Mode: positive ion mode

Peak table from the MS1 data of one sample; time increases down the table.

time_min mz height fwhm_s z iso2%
13.66 534.276 4.3e1 3 - -
13.66 527.237 2.3e1 6 - -
13.67 685.110 2.5e1 15 - -
13.68 691.406 2.8e1 6 - -
13.69 491.169 2.5e1 6 - -
13.69 600.433 2.5e1 5 - -
13.71 338.283 3.0e1 6 - -
13.72 277.216 7.1e1 4 - -
13.72 333.137 4.1e1 6 - -
13.73 607.259 5.6e1 5 - -
13.73 418.246 4.1e1 11 - -
13.73 691.422 2.7e1 3 - -
13.74 376.319 2.5e1 7 - -
13.75 482.329 3.6e1 4 - -
13.75 115.965 3.2e1 28 - -
13.75 141.985 3.2e1 5 - -
13.76 145.956 2.4e1 10 - -
13.78 747.434 5.3e1 9 - -
13.78 243.886 4.2e1 9 - -
13.78 742.466 2.7e1 4 - -
13.78 748.427 2.7e1 6 - -
13.79 418.239 3.0e1 6 - -
13.79 517.377 2.8e1 7 - -
13.79 691.396 2.6e1 5 - -
13.83 280.263 3.4e1 3 - -
13.83 140.998 3.3e1 11 - -
13.84 184.989 5.5e1 4 - -
13.87 491.178 2.9e1 9 - -
13.89 182.965 3.2e1 26 - -
13.89 184.986 6.8e1 27 - -
13.89 142.993 2.4e1 5 - -
13.92 112.517 3.5e1 67 - -
13.94 241.886 2.4e1 11 - -
13.94 547.409 2.2e1 5 - -
13.94 110.017 2.1e1 36 - -
13.96 143.961 5.8e1 29 - -
13.96 311.256 3.4e1 4 - -
13.96 145.955 2.9e1 14 - -
13.97 141.984 4.7e1 10 - -
13.98 897.511 3.3e1 3 - -
14.00 599.406 7.9e1 6 - -
14.00 616.406 4.4e1 3 - -
14.00 600.409 7.1e1 5 1 -
14.00 617.423 6.6e1 5 1 -
14.00 633.414 5.9e1 5 - -
14.00 615.412 3.8e1 6 - -
14.00 634.405 3.1e1 4 - -
14.01 617.411 6.1e1 4 - -
14.01 550.381 4.8e1 6 - -
14.02 457.235 2.9e1 16 - -
14.03 140.995 4.5e1 21 - -
14.05 311.260 2.8e1 4 - -
14.05 186.979 3.3e1 8 - -
14.07 355.284 9.4e1 5 1 -
14.07 383.232 2.4e1 5 - -
14.08 245.225 6.1e1 3 - -
14.08 311.253 2.3e1 4 - -
14.08 443.328 2.1e1 4 - -
14.10 338.273 3.1e1 4 - -
14.14 374.303 7.8e1 5 - -
14.15 610.370 4.8e1 4 - -
14.15 332.151 3.6e1 3 - -
14.15 225.047 2.8e1 4 - -
14.15 109.102 2.6e1 3 - -
14.15 284.914 2.4e1 10 - -
14.15 223.167 2.4e1 3 - -
14.15 949.509 2.2e1 3 - -
14.15 452.408 2.2e1 3 - -
14.16 333.153 5.8e1 4 - -
14.16 235.169 3.2e1 4 - -
14.16 262.227 2.2e1 4 - -
14.16 332.144 4.3e1 5 - -
14.17 1045.604 6.3e1 4 - -
14.17 1047.619 5.0e1 3 - -
14.18 1046.622 3.5e1 5 - -
14.18 243.887 2.8e1 10 - -
14.20 869.317 3.8e1 3 - -
14.21 744.526 4.1e1 4 - -
14.21 831.301 3.9e1 9 - -
14.22 849.309 3.2e1 7 - -
14.22 1439.956 2.7e1 6 - -
14.22 627.345 8.3e1 5 - -
14.22 806.386 7.8e1 8 1 -
14.22 1445.914 7.7e1 5 - -
14.22 738.422 7.6e1 5 2 -
14.22 691.408 6.7e1 6 - -
14.22 505.348 6.0e1 3 - -
14.22 811.528 5.6e1 4 - -
14.22 1450.882 5.5e1 2 1 -
14.22 807.378 5.4e1 5 - -
14.22 513.392 5.2e1 7 - -
14.22 701.372 4.5e1 5 - -
14.22 1477.859 3.9e1 6 1 51
14.22 1097.646 3.9e1 4 - -
14.22 717.429 3.8e1 4 - -
14.22 609.366 3.5e1 4 - -
14.22 407.273 2.9e1 7 - -
14.22 1422.927 2.9e1 4 - -
14.22 767.877 2.9e1 4 - -
14.22 1579.780 2.5e1 5 - -
14.23 765.389 5.6e1 8 - -
14.23 749.426 5.6e1 9 - -
14.23 867.314 5.0e1 7 - -
14.23 726.410 4.8e1 4 - -
14.23 798.539 4.4e1 5 - -
14.23 661.343 4.3e1 3 - -
14.23 1451.384 4.3e1 3 - -
14.23 489.352 3.5e1 6 - -
14.23 253.183 3.1e1 9 - -
14.23 833.293 2.8e1 7 - -
14.23 768.882 2.6e1 5 - -
14.23 1145.716 2.6e1 4 - -
14.23 870.315 2.4e1 5 - -
14.23 571.236 2.4e1 4 - -
14.24 649.400 5.9e1 9 1 -
14.24 487.350 5.2e1 6 - -
14.24 514.397 2.9e1 8 - -
14.26 386.188 4.8e1 3 - -
14.26 665.400 2.4e1 5 - -
14.27 718.432 2.1e1 3 - -
14.27 335.155 5.2e1 6 - -
14.27 534.412 3.6e1 3 - -
14.27 254.088 2.8e1 6 - -
14.28 625.322 6.3e1 5 2 -
14.28 799.530 2.3e1 7 - -
14.29 245.225 7.0e1 4 - -
14.29 1249.654 4.9e1 4 1 -
14.29 317.208 3.8e1 4 - -
14.29 338.285 3.3e1 5 - -
14.29 1193.721 3.2e1 4 - -
14.30 597.391 6.1e1 5 - -
14.30 654.415 3.3e1 4 - -
14.30 660.449 2.6e1 4 - -
14.31 565.399 9.8e1 3 - -
14.31 573.394 9.1e1 5 1 27
14.31 383.258 9.1e1 5 - -
14.31 582.398 6.1e1 4 - -
14.31 417.242 4.4e1 4 - -
14.31 181.127 3.5e1 7 - -
14.31 639.410 3.3e1 4 - -
14.31 291.194 2.7e1 7 - -
14.32 167.107 4.3e1 5 - -
14.32 632.407 2.6e1 5 - -
14.32 435.271 2.4e1 7 - -
14.33 317.211 4.4e1 3 - -
14.33 674.428 3.6e1 5 - -
14.33 141.985 4.8e1 9 - -
14.35 613.221 3.5e1 4 - -
14.36 527.235 2.4e1 5 - -
14.37 186.979 3.5e1 3 - -
14.37 115.965 2.5e1 8 - -
14.38 140.997 4.6e1 10 - -
14.39 536.181 2.7e1 6 - -
14.39 145.954 2.3e1 3 - -
14.40 641.106 2.5e1 6 - -
14.42 1009.510 2.5e1 4 - -
14.43 639.117 4.4e1 6 - -
14.43 613.210 3.2e1 5 - -
14.43 989.525 2.7e1 4 - -
14.44 145.957 2.1e1 3 - -
14.44 141.983 3.6e1 3 - -
14.44 165.990 2.5e1 5 - -
14.45 600.409 2.8e1 3 - -
14.45 601.429 2.2e1 6 - -
14.46 243.886 3.3e1 8 - -
14.46 391.221 2.3e1 4 - -
14.47 367.188 2.6e1 5 - -
14.48 467.266 8.1e1 6 - -
14.48 685.128 4.4e1 10 - -
14.48 304.971 3.0e1 8 - -
14.49 291.608 4.1e1 15 - -
14.49 732.425 2.4e1 5 - -
14.49 223.989 2.1e1 11 - -
14.49 578.193 4.3e1 14 - -
14.49 607.178 2.6e1 15 - -
14.50 539.685 2.9e1 13 - -
14.50 271.592 2.8e1 7 - -
14.50 617.420 2.2e1 6 - -
14.51 502.222 9.1e1 7 - -
14.51 512.223 6.6e1 15 - -
14.51 141.985 3.0e1 3 - -
14.51 640.119 2.7e1 3 - -
14.52 290.605 6.7e1 7 - -
14.52 537.188 5.0e1 20 - -
14.52 1019.455 3.2e1 10 - -
14.52 493.213 3.2e1 7 - -
14.53 733.443 3.2e1 5 - -
14.54 947.523 9.5e1 13 - -
14.54 1503.729 5.0e1 11 1 64
14.54 705.436 3.3e1 4 - -
14.54 391.223 3.1e1 7 - -
14.54 269.097 2.4e1 11 - -
14.54 615.213 2.1e1 12 - -
14.55 290.609 7.7e1 24 - -
14.55 503.219 6.1e1 12 - -
14.55 433.239 4.8e1 9 - -
14.55 1009.495 4.3e1 13 - -
14.55 540.688 3.1e1 10 - -
14.55 786.537 3.0e1 6 - -
14.55 561.412 2.4e1 5 - -
